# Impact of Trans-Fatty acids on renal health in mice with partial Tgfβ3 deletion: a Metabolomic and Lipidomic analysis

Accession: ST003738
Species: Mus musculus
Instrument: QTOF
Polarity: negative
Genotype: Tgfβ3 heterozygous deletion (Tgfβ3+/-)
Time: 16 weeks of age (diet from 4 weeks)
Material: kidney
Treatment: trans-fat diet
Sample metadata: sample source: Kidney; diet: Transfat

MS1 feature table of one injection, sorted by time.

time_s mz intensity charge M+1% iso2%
920 880.500 1.1e3 - - -
920 819.621 9.9e2 - - -
920 969.492 9.7e2 - - -
921 431.977 1.5e3 - - -
921 442.973 1.4e3 - - -
921 954.500 1.2e3 - - -
922 933.456 9.8e2 - - -
923 962.453 1.6e3 1 67 -
923 978.448 1.4e3 - - -
923 879.490 1.1e3 - - -
924 955.547 2.6e3 1 52 -
924 1023.438 2.0e3 1 71 -
924 797.534 1.9e3 1 62 -
924 941.473 1.7e3 1 59 -
924 866.595 1.4e3 - - -
924 987.469 1.2e3 1 78 -
924 951.485 1.1e3 - - -
925 426.968 2.2e3 - - -
925 492.970 1.1e3 - - -
926 936.469 2.9e3 1 51 35
926 926.507 2.2e3 1 61 -
926 968.488 1.4e3 - - -
926 882.508 1.2e3 1 67 -
927 884.504 3.2e3 - - -
927 893.451 3.1e3 - - -
927 674.512 1.5e3 - - -
927 998.564 1.4e3 - - -
927 1030.703 1.4e3 1 63 -
927 961.447 1.1e3 - - -
927 946.490 1.0e3 - - -
928 935.466 2.4e3 - - -
928 1004.455 9.8e2 - - -
929 473.284 2.3e3 - - -
930 888.468 3.0e3 1 48 36
930 887.463 1.9e3 - - -
930 1014.552 1.3e3 1 69 -
930 902.597 1.3e3 1 53 -
932 925.508 1.3e3 - - -
933 864.512 2.1e3 - - -
933 876.513 1.7e3 - - -
933 982.460 1.4e3 - - -
934 964.483 1.9e3 - - -
934 241.058 1.4e3 - - -
934 903.442 1.2e3 - - -
934 949.509 9.5e2 - - -
935 953.473 3.1e3 1 61 -
935 916.468 2.3e3 - - -
935 904.518 1.9e3 - - -
935 880.518 1.6e3 1 63 -
935 850.502 1.1e3 - - -
935 283.264 1.0e3 - - -
935 944.491 1.0e3 - - -
936 827.628 2.8e3 - - -
936 303.232 2.1e3 - - -
936 901.515 1.9e3 - - -
936 865.515 1.3e3 - - -
936 916.536 9.7e2 - - -
937 851.516 1.6e3 - - -
937 1026.454 9.9e2 - - -
938 866.464 2.9e3 1 60 -
938 240.061 2.5e3 - - -
938 928.515 2.3e3 1 86 51
938 902.440 1.8e3 - - -
938 965.488 1.2e3 - - -
938 877.516 9.6e2 - - -
939 898.489 2.3e3 1 36 -
939 943.487 1.9e3 - - -
939 824.498 1.1e3 - - -
940 904.443 1.0e3 - - -
941 979.449 3.3e3 - - -
941 914.533 3.1e3 1 56 -
941 988.693 2.7e3 1 52 -
941 981.459 2.3e3 - - -
941 1025.452 1.6e3 - - -
941 874.516 1.0e3 - - -
942 971.507 1.8e3 - - -
942 828.627 1.7e3 - - -
942 1048.442 1.5e3 - - -
942 331.983 1.4e3 - - -
942 974.932 1.1e3 - - -
943 1047.436 1.1e3 - - -
943 882.561 1.1e3 - - -
944 771.567 1.1e3 - - -
945 736.528 2.9e3 1 45 -
945 297.047 1.9e3 1 31 -
945 727.457 1.0e3 - - -
945 948.509 1.0e3 - - -
946 820.564 1.3e3 - - -
947 912.565 3.7e3 - - -
948 751.474 1.2e3 - - -
948 796.398 1.0e3 1 67 -
949 833.598 3.8e3 - - -
949 761.576 2.5e3 - - -
949 1001.525 1.3e3 1 81 -
950 978.517 1.1e3 - - -
951 970.500 2.2e3 - - -
952 990.564 2.7e3 1 65 -
952 900.576 2.2e3 - - -
952 1031.536 1.9e3 1 68 -
952 976.519 1.6e3 - - -
